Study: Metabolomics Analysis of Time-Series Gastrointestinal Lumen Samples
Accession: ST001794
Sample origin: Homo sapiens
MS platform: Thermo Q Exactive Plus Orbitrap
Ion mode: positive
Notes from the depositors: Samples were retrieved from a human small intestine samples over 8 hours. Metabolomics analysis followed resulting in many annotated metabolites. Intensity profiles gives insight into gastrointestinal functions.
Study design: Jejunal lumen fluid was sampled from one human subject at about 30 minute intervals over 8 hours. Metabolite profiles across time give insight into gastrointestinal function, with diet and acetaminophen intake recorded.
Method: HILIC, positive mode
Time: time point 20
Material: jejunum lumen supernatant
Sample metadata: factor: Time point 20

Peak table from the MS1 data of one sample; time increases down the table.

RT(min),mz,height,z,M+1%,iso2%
3.23,123.100,7.3e5,-,-,-
3.23,214.031,5.8e5,-,-,-
3.24,214.071,2.4e5,-,-,-
3.25,214.149,6.3e5,-,-,-
3.26,61.040,1.0e6,-,-,-
3.27,74.097,1.9e6,-,-,-
3.27,91.069,7.9e5,-,-,-
3.28,92.037,3.9e5,-,-,-
3.28,101.079,6.3e5,1,4,-
3.28,214.145,5.1e5,-,-,-
3.29,214.030,4.7e5,-,-,-
3.29,426.359,3.5e5,1,23,-
3.29,198.177,2.0e5,-,-,-
3.29,150.135,2.2e5,-,-,-
3.30,60.045,8.9e5,-,-,-
3.30,119.069,2.9e5,-,-,-
3.30,113.035,2.1e5,-,-,-
3.32,77.039,1.4e6,-,-,-
3.32,91.069,2.2e6,1,5,-
3.32,74.097,1.9e6,-,-,-
3.32,102.128,1.4e6,-,-,-
3.33,214.033,5.8e5,-,-,-
3.33,149.137,3.7e5,-,-,-
3.33,251.065,2.6e5,-,-,-
3.34,91.069,1.9e6,-,-,-
3.34,74.097,1.8e6,-,-,-
3.34,88.112,8.5e5,-,-,-
3.34,146.118,6.8e5,1,5,-
3.35,123.100,9.1e5,-,-,-
3.36,431.385,8.8e5,-,-,-
3.36,214.036,4.0e5,-,-,-
3.36,266.103,3.9e5,-,-,-
3.36,77.039,1.8e6,-,-,-
3.37,214.148,6.2e5,-,-,-
3.37,191.071,1.9e5,-,-,-
3.37,74.097,1.9e6,-,-,-
3.38,111.092,2.3e5,-,-,-
3.38,432.388,1.8e5,-,-,-
3.38,101.079,6.2e5,-,-,-
3.38,424.343,1.6e5,-,-,-
3.39,214.145,4.2e5,-,-,-
3.40,74.097,1.9e6,-,-,-
3.40,88.112,9.2e5,-,-,-
3.40,92.037,3.3e5,-,-,-
3.41,214.029,3.0e5,-,-,-
3.43,214.034,5.5e5,1,12,-
3.44,102.128,1.4e6,-,-,-
3.44,570.311,2.0e5,-,-,-
3.46,61.040,7.7e5,-,-,-
3.46,86.060,2.1e5,-,-,-
3.47,214.145,5.1e5,-,-,-
3.47,74.097,1.8e6,-,-,-
3.47,398.327,1.6e5,-,-,-
3.47,198.182,1.8e5,-,-,-
3.48,77.039,1.5e6,1,10,-
3.48,214.150,5.0e5,-,-,-
3.49,88.112,9.0e5,-,-,-
3.49,60.045,8.4e5,-,-,-
3.50,101.079,5.8e5,-,-,-
3.50,431.393,1.4e6,1,24,3
3.50,214.145,5.4e5,-,-,-
3.51,77.039,1.4e6,-,-,-
3.51,61.040,7.1e5,-,-,-
3.51,241.094,4.8e5,-,-,-
3.53,72.081,1.9e5,-,-,-
3.54,214.116,1.8e5,-,-,-
3.54,88.112,9.0e5,-,-,-
3.54,426.359,1.6e5,-,-,-
3.55,123.100,7.7e5,-,-,-
3.55,60.045,8.4e5,1,3,-
3.56,102.128,1.4e6,-,-,-
3.57,214.146,6.2e5,-,-,-
3.57,142.004,1.9e5,-,-,-
3.58,74.097,1.8e6,-,-,-
3.58,88.112,8.7e5,-,-,-
3.58,534.347,4.8e5,1,35,-
3.60,74.097,1.8e6,-,-,-
3.60,77.039,1.7e6,-,-,-
3.60,116.107,1.9e5,-,-,-
3.61,61.040,7.2e5,-,-,-
3.61,74.097,1.8e6,-,-,-
3.62,245.096,2.3e5,-,-,-
3.62,92.037,3.3e5,-,-,-
3.62,242.100,1.8e5,-,-,-
3.63,60.045,8.3e5,-,-,-
3.63,220.119,8.2e5,-,-,-
3.63,61.040,7.3e5,-,-,-
3.64,79.021,3.6e5,-,-,-
3.65,77.039,1.7e6,1,8,-
3.65,358.296,3.3e5,1,27,-
3.66,74.097,1.9e6,-,-,-
3.66,214.145,5.2e5,-,-,-
3.66,144.983,1.4e6,-,-,-
3.66,88.112,8.7e5,-,-,-
3.68,77.039,1.7e6,-,-,-
3.68,142.004,2.0e5,-,-,-
3.69,403.362,1.6e6,1,25,4
3.69,60.045,8.7e5,-,-,-
3.69,370.296,2.6e5,-,-,-
3.69,372.312,2.8e5,1,24,-
3.70,214.148,5.8e5,1,12,-
3.71,123.100,8.2e5,-,-,-
3.72,142.004,1.8e5,-,-,-
3.72,138.092,2.1e5,-,-,-
3.74,88.112,9.1e5,-,-,-
3.75,214.036,3.4e5,1,15,-
3.76,74.097,1.9e6,-,-,-
3.77,92.037,2.6e5,-,-,-
3.77,89.079,1.9e5,-,-,-
3.77,100.078,2.0e5,-,-,-
3.78,150.092,3.5e5,-,-,-
3.78,72.081,1.7e5,-,-,-
3.79,77.039,1.6e6,-,-,-
3.79,101.079,6.0e5,-,-,-
3.79,123.100,8.4e5,-,-,-
3.79,214.037,1.8e5,-,-,-
3.79,484.364,1.8e5,-,-,-
3.79,214.113,1.6e5,-,-,-
3.79,103.131,1.1e6,-,-,-
3.79,214.145,5.3e5,-,-,-
3.81,492.271,2.2e5,-,-,-
3.81,178.123,1.7e5,-,-,-
3.82,123.100,8.3e5,-,-,-
3.83,139.051,1.1e6,1,7,-
3.84,214.067,1.7e5,-,-,-
3.86,214.148,6.3e5,1,11,-
3.86,74.097,1.8e6,-,-,-
3.86,123.100,8.4e5,-,-,-
3.86,198.182,1.9e5,-,-,-
3.86,460.271,1.7e5,-,-,-
3.87,188.107,3.9e5,-,-,-
3.88,358.296,2.2e5,-,-,-
3.90,471.292,6.3e5,-,-,-
3.91,214.068,1.6e5,-,-,-
3.91,74.097,1.7e6,-,-,-
3.91,88.112,8.9e5,-,-,-
3.92,375.331,1.9e6,1,29,-
3.92,372.312,2.0e5,-,-,-
3.92,470.289,2.2e6,-,-,-
3.92,198.177,2.7e5,-,-,-
3.92,138.092,2.3e5,-,-,-
3.92,479.349,2.0e5,-,-,-
3.92,214.034,5.9e5,-,-,-
3.93,101.079,6.0e5,-,-,-
3.93,214.030,4.8e5,-,-,-
3.93,410.291,2.0e5,1,21,-
3.95,100.078,1.7e5,-,-,-
3.95,72.081,2.1e5,-,-,-
3.96,102.128,2.3e6,-,-,-
3.97,74.097,1.7e6,-,-,-
3.98,92.037,2.7e5,-,-,-
3.99,60.045,8.8e5,-,-,-
3.99,78.042,1.6e5,-,-,-
3.99,214.146,5.7e5,-,-,-
4.00,74.097,1.8e6,-,-,-
4.00,88.112,9.7e5,-,-,-
4.00,431.385,8.5e5,-,-,-
4.00,273.254,2.3e5,-,-,-
4.01,60.045,9.3e5,-,-,-
4.01,198.182,1.7e5,-,-,-
4.01,344.281,1.8e5,1,22,-
4.02,88.112,1.0e6,-,-,-
4.03,214.030,4.9e5,-,-,-
4.04,124.087,4.1e5,-,-,-
4.05,102.128,1.8e6,-,-,-
4.05,72.081,1.6e5,-,-,-
4.06,214.150,5.2e5,-,-,-
4.07,100.078,1.9e5,-,-,-
4.07,101.079,6.0e5,-,-,-
4.07,214.145,5.2e5,-,-,-
4.07,166.098,1.9e5,-,-,-
4.09,61.040,6.3e5,-,-,-
4.09,88.112,9.8e5,-,-,-
4.09,214.033,6.0e5,-,-,-
4.09,214.068,1.9e5,-,-,-
4.10,214.036,4.5e5,-,-,-
4.10,60.045,8.2e5,-,-,-
4.11,214.030,4.2e5,-,-,-
4.11,259.148,3.8e5,-,-,-
4.11,432.389,2.6e5,-,-,-
4.11,142.004,2.0e5,-,-,-
4.12,74.097,1.7e6,-,-,-
4.12,163.133,1.1e6,-,-,-
4.12,60.045,6.8e5,-,-,-
4.12,124.040,6.3e5,-,-,-
4.12,410.291,2.0e5,-,-,-
4.12,194.118,1.6e5,-,-,-
4.13,61.040,5.9e5,-,-,-
4.14,74.097,1.7e6,-,-,-
4.14,77.039,1.6e6,1,8,-
4.14,60.045,8.5e5,-,-,-
4.14,61.040,6.6e5,-,-,-
4.15,88.112,9.5e5,-,-,-
4.16,101.080,5.5e5,-,-,-
4.17,124.040,1.2e6,-,-,-
4.17,344.281,1.7e5,-,-,-
4.18,88.112,9.8e5,-,-,-
4.18,214.145,4.0e5,-,-,-
4.18,214.068,1.8e5,-,-,-
4.19,151.097,7.2e5,-,-,-
4.19,100.078,1.8e5,-,-,-
4.20,74.097,1.7e6,-,-,-
4.20,60.045,9.3e5,-,-,-
4.21,72.081,1.8e5,-,-,-
4.21,252.110,4.4e5,-,-,-
4.22,77.039,1.7e6,-,-,-
4.22,118.123,2.4e5,-,-,-
4.22,196.155,2.1e5,-,-,-
4.22,101.079,5.8e5,-,-,-
4.23,198.177,2.4e5,-,-,-
4.23,89.060,2.2e5,-,-,-
4.24,88.112,1.1e6,-,-,-
4.24,108.081,1.9e5,-,-,-
4.25,342.265,1.8e5,-,-,-
4.25,61.040,7.3e5,-,-,-
4.25,286.128,1.6e5,-,-,-
4.25,214.148,5.9e5,-,-,-
4.25,284.117,5.8e5,-,-,-
4.25,283.108,3.1e5,-,-,-
4.25,301.119,1.9e5,-,-,-
4.26,80.050,2.6e5,-,-,-
4.27,135.102,8.4e5,-,-,-
4.27,214.071,2.6e5,-,-,-
4.27,74.097,1.6e6,-,-,-
4.27,285.124,9.1e5,-,-,-
4.27,198.177,2.3e5,-,-,-
4.28,61.040,6.1e5,-,-,-
4.28,214.034,5.4e5,-,-,-
4.28,116.107,1.7e5,-,-,-
4.29,74.097,1.6e6,-,-,-
4.29,88.112,1.4e6,1,6,-
4.29,142.004,1.8e5,-,-,-
4.31,61.040,6.4e5,-,-,-
4.31,101.079,6.1e5,-,-,-
4.31,156.139,1.7e5,-,-,-
4.31,77.039,1.6e6,-,-,-
4.31,239.149,2.1e5,-,-,-
4.32,74.097,1.8e6,-,-,-
4.32,60.045,8.2e5,-,-,-
4.32,124.087,4.0e5,-,-,-
4.33,88.112,1.3e6,-,-,-
4.33,72.081,2.0e5,-,-,-
4.34,88.112,1.3e6,-,-,-
4.36,214.032,6.3e5,-,-,-
4.36,214.109,2.4e5,-,-,-
4.37,151.097,8.3e5,-,-,-
4.37,123.100,8.4e5,-,-,-
4.37,214.146,5.9e5,-,-,-
4.37,214.113,1.8e5,-,-,-
4.37,214.029,2.6e5,-,-,-
4.38,74.097,1.6e6,-,-,-
4.39,489.308,1.6e5,1,19,-
4.40,214.035,5.2e5,-,-,-
4.41,214.150,5.1e5,-,-,-
4.42,214.144,4.0e5,-,-,-
4.43,146.981,1.0e6,-,-,-
4.43,60.045,8.5e5,-,-,-
4.44,230.141,3.2e5,-,-,-
4.45,88.112,1.3e6,-,-,-
4.45,80.134,4.0e5,-,-,-
4.45,506.292,4.7e5,1,29,-
4.46,466.300,1.3e6,1,34,-
4.46,501.337,1.0e6,1,30,-
4.46,529.368,6.9e5,1,35,-
4.46,484.310,5.9e5,1,36,-
4.46,287.140,1.7e5,-,-,-
4.47,237.070,3.1e5,-,-,-
4.47,680.370,1.6e5,-,-,-
4.48,123.100,8.4e5,-,-,-
4.48,80.134,7.4e5,-,-,-
4.49,197.067,1.4e6,1,8,-
4.50,245.093,3.5e5,1,12,-
4.50,142.004,2.0e5,-,-,-
4.51,88.112,1.2e6,-,-,-
4.52,86.060,2.6e5,-,-,-
4.53,103.956,2.9e5,-,-,-
4.53,192.103,2.5e5,-,-,-
4.53,147.077,1.7e5,-,-,-
4.53,472.305,1.1e6,1,26,8
4.53,314.233,2.5e5,-,-,-
4.55,151.062,1.0e6,1,7,-
4.55,283.104,7.0e5,-,-,-
4.55,214.144,4.6e5,-,-,-
4.55,88.112,1.1e6,-,-,-
4.55,386.291,6.9e5,1,24,-
4.55,214.035,5.8e5,-,-,-
4.56,74.097,1.7e6,-,-,-
4.56,60.045,8.7e5,-,-,-
4.57,227.176,1.7e5,-,-,-
4.57,214.037,2.5e5,-,-,-
4.58,414.301,1.0e6,1,34,-
4.58,454.348,6.6e5,1,21,-
4.60,125.071,2.1e5,-,-,-
4.60,105.045,2.1e5,-,-,-
4.60,494.349,6.3e5,1,24,-
4.60,214.144,3.6e5,-,-,-
4.60,450.323,1.7e5,1,21,-
4.61,88.112,1.1e6,-,-,-
4.61,529.368,5.2e5,1,47,-
4.61,484.364,2.4e5,-,-,-
4.61,387.215,1.7e5,-,-,-
4.62,466.300,1.0e6,1,30,-
4.62,501.337,9.8e5,1,29,-
4.62,484.310,5.3e5,1,38,-
4.62,539.407,2.3e5,-,-,-
4.63,506.292,3.6e5,-,-,-
4.63,551.349,1.8e5,-,-,-
4.65,300.218,2.0e5,-,-,-
4.65,214.030,4.4e5,-,-,-
4.66,74.097,1.7e6,-,-,-
4.66,61.040,6.9e5,-,-,-
4.67,205.044,5.4e5,1,12,-
4.67,89.079,1.8e5,-,-,-
4.68,102.128,1.9e6,-,-,-
4.68,266.050,3.5e5,-,-,-
4.69,206.052,1.2e6,-,-,-
4.69,123.100,9.6e5,-,-,-
4.69,214.113,1.9e5,-,-,-
4.70,77.039,1.7e6,-,-,-
4.70,142.123,5.0e5,-,-,-
4.70,251.049,4.2e5,-,-,-
4.70,252.117,2.6e5,-,-,-
4.71,225.070,1.2e6,1,17,-
4.71,214.034,6.6e5,-,-,-
4.71,270.128,5.4e5,1,15,-
4.71,223.054,3.4e5,-,-,-
4.71,100.112,2.2e5,-,-,-
4.71,224.062,1.9e5,-,-,-
4.72,103.956,3.4e5,-,-,-
4.73,88.112,1.4e6,1,8,-
4.73,124.087,4.6e5,-,-,-
4.73,138.092,2.5e5,-,-,-
4.73,290.270,1.8e5,-,-,-
4.73,115.123,1.6e5,-,-,-
4.73,89.060,2.0e5,-,-,-
4.74,77.039,1.5e6,-,-,-
4.74,60.064,3.0e5,-,-,-
4.74,550.342,1.8e5,-,-,-
4.75,94.065,9.9e5,-,-,-
4.75,214.109,2.3e5,-,-,-
4.75,142.004,2.0e5,-,-,-
4.75,92.037,2.6e5,-,-,-
4.75,125.108,1.7e5,-,-,-
4.76,74.097,1.9e6,-,-,-
4.76,146.981,1.4e6,1,6,-
4.76,130.159,2.9e5,-,-,-
4.76,105.954,1.6e5,-,-,-
4.77,88.112,1.4e6,-,-,-
4.77,223.989,2.2e5,-,-,-
4.77,72.081,2.1e5,-,-,-
4.78,102.128,2.2e6,-,-,-
4.78,214.148,6.4e5,1,11,-
4.78,214.030,5.1e5,-,-,-
4.78,84.081,4.2e5,-,-,-
4.78,113.108,2.0e5,-,-,-
4.78,189.074,1.6e5,-,-,-
4.79,94.065,2.3e6,1,7,-
4.79,77.037,1.7e5,-,-,-
4.80,358.260,6.3e5,1,19,-
4.80,347.125,2.0e5,-,-,-
4.80,585.271,1.9e5,1,58,-
4.82,257.114,8.2e5,1,10,-
4.82,274.275,5.6e5,-,-,-
4.82,247.168,2.6e5,-,-,-
4.83,268.264,6.1e5,1,16,-
4.83,103.131,1.7e5,-,-,-
4.83,735.590,5.3e5,-,-,-
4.83,107.071,1.7e5,-,-,-
4.83,145.986,1.6e5,-,-,-
4.84,481.365,4.8e5,-,-,-
4.84,706.429,2.0e5,-,-,-
4.84,184.109,1.8e5,-,-,-
4.87,91.054,2.1e6,1,13,-
4.87,494.360,1.1e6,-,-,-
4.87,159.117,3.9e5,-,-,-
4.87,488.279,3.8e5,-,-,-
4.87,155.086,3.3e5,-,-,-
4.87,81.070,3.0e5,-,-,-
4.87,103.054,2.3e5,-,-,-
4.87,142.078,2.3e5,-,-,-
4.87,127.092,1.9e5,-,-,-
4.87,105.070,1.3e6,-,-,-
4.87,450.489,5.1e5,-,-,-
4.87,340.273,4.3e5,-,-,-
4.87,129.070,4.1e5,-,-,-
4.87,119.069,3.8e5,-,-,-
4.87,415.337,2.9e5,-,-,-
4.88,93.070,4.5e5,-,-,-
4.88,147.117,3.2e5,-,-,-
4.89,91.054,2.1e6,1,13,-
4.89,119.086,8.7e5,-,-,-
4.89,450.148,7.2e5,1,34,-
4.89,201.164,6.7e5,-,-,-
4.89,133.102,6.6e5,-,-,-
4.89,128.062,6.1e5,-,-,-
4.89,115.055,5.8e5,-,-,-
4.89,145.102,5.1e5,-,-,-
4.89,103.824,4.9e5,-,-,-
4.89,117.070,4.3e5,-,-,-
4.89,121.102,3.0e5,-,-,-
